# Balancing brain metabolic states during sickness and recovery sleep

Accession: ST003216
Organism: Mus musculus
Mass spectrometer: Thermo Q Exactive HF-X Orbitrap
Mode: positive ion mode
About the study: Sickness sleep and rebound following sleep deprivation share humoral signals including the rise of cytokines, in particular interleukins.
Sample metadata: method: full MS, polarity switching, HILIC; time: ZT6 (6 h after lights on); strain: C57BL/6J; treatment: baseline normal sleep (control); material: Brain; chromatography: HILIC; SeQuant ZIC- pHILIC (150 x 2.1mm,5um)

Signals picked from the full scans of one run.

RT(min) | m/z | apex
7.13 | 214.0906 | 6.1e6
7.13 | 135.1015 | 3.3e6
7.14 | 114.0913 | 9.6e6
7.16 | 124.0999 | 7.2e7
7.20 | 104.0706 | 2.2e7
7.24 | 104.0705 | 2.4e7
7.26 | 171.1127 | 8.6e6
7.31 | 118.0861 | 9.6e6
7.31 | 128.1069 | 5.6e6
7.33 | 122.0842 | 2.7e8
7.33 | 75.0755 | 8.4e6
7.37 | 121.0811 | 7.9e6
7.39 | 122.0842 | 2.9e8
7.39 | 75.0755 | 8.8e6
7.39 | 88.0756 | 8.2e6
7.47 | 104.0705 | 2.6e7
7.47 | 128.1069 | 5.3e6
7.58 | 104.0705 | 2.8e7
7.67 | 122.0842 | 5.0e6
7.69 | 234.0768 | 3.4e6
7.71 | 184.0878 | 5.7e7
7.71 | 138.0823 | 1.1e7
7.71 | 167.0612 | 9.3e6
7.71 | 125.0507 | 4.7e6
7.73 | 192.1082 | 8.9e7
7.73 | 145.0995 | 1.5e7
7.73 | 130.0675 | 6.3e6
7.75 | 174.0847 | 1.3e7
7.75 | 114.0913 | 1.0e7
7.75 | 118.0861 | 7.7e6
7.75 | 191.1050 | 5.4e6
7.75 | 124.0869 | 4.5e6
7.77 | 212.0949 | 1.6e8
7.77 | 128.1069 | 4.7e6
7.81 | 88.0756 | 8.0e6
7.82 | 172.0669 | 5.5e6
7.94 | 171.1127 | 7.7e6
7.94 | 118.0861 | 7.5e6
7.96 | 104.0705 | 2.6e7
8.01 | 104.0705 | 3.0e7
8.01 | 114.0913 | 9.1e6
8.05 | 122.0811 | 5.1e6
8.09 | 104.0705 | 2.8e7
8.13 | 234.0768 | 3.6e6
8.13 | 239.1387 | 3.6e6
8.17 | 88.0756 | 7.4e6
8.18 | 104.0705 | 2.4e7
8.30 | 104.0705 | 2.5e7
8.30 | 125.0759 | 1.6e7
8.36 | 149.0233 | 6.8e6
8.36 | 214.0905 | 5.9e6
8.37 | 212.0949 | 1.4e8
8.37 | 171.1126 | 6.8e6
8.37 | 124.0869 | 4.1e6
8.39 | 118.0861 | 7.8e6
8.39 | 88.0756 | 7.4e6
8.39 | 107.0653 | 5.8e6
8.41 | 125.0758 | 5.3e7
8.45 | 125.0758 | 4.4e7
8.47 | 114.0913 | 8.9e6
8.54 | 88.0756 | 6.8e6
8.58 | 104.0705 | 2.3e7
8.58 | 171.1127 | 6.1e6
8.58 | 194.0844 | 5.3e6
8.58 | 239.1387 | 3.4e6
8.68 | 124.0869 | 3.6e6
8.71 | 94.0620 | 2.4e7
8.71 | 132.0767 | 7.4e6
8.71 | 194.0845 | 5.4e6
8.73 | 104.0705 | 1.5e7
8.75 | 94.0620 | 2.4e7
8.75 | 132.0767 | 1.0e7
8.81 | 165.0880 | 1.7e7
8.85 | 114.0913 | 7.9e6
8.85 | 88.0756 | 6.0e6
8.87 | 104.0705 | 1.5e7
8.89 | 118.0791 | 5.0e6
8.89 | 171.1127 | 4.9e6
8.89 | 124.0869 | 3.2e6
8.92 | 104.0705 | 1.3e7
9.02 | 114.0913 | 9.0e6
9.02 | 89.0547 | 5.0e6
9.02 | 124.0869 | 3.6e6
9.04 | 165.0879 | 5.0e7
9.04 | 118.0791 | 7.3e6
9.04 | 118.0861 | 6.6e6
9.07 | 136.0636 | 1.0e7
9.07 | 89.0547 | 7.4e6
9.07 | 88.0756 | 7.1e6
9.09 | 154.0741 | 8.4e7
9.09 | 153.0709 | 3.3e6
9.11 | 136.0637 | 9.8e6
9.15 | 154.0742 | 7.1e7
9.17 | 136.0636 | 4.1e6
9.17 | 239.1387 | 3.5e6
9.19 | 104.0705 | 1.1e7
9.21 | 212.0949 | 9.6e7
9.21 | 194.0844 | 5.7e6
9.23 | 214.0906 | 4.4e6
9.28 | 158.1538 | 4.7e7
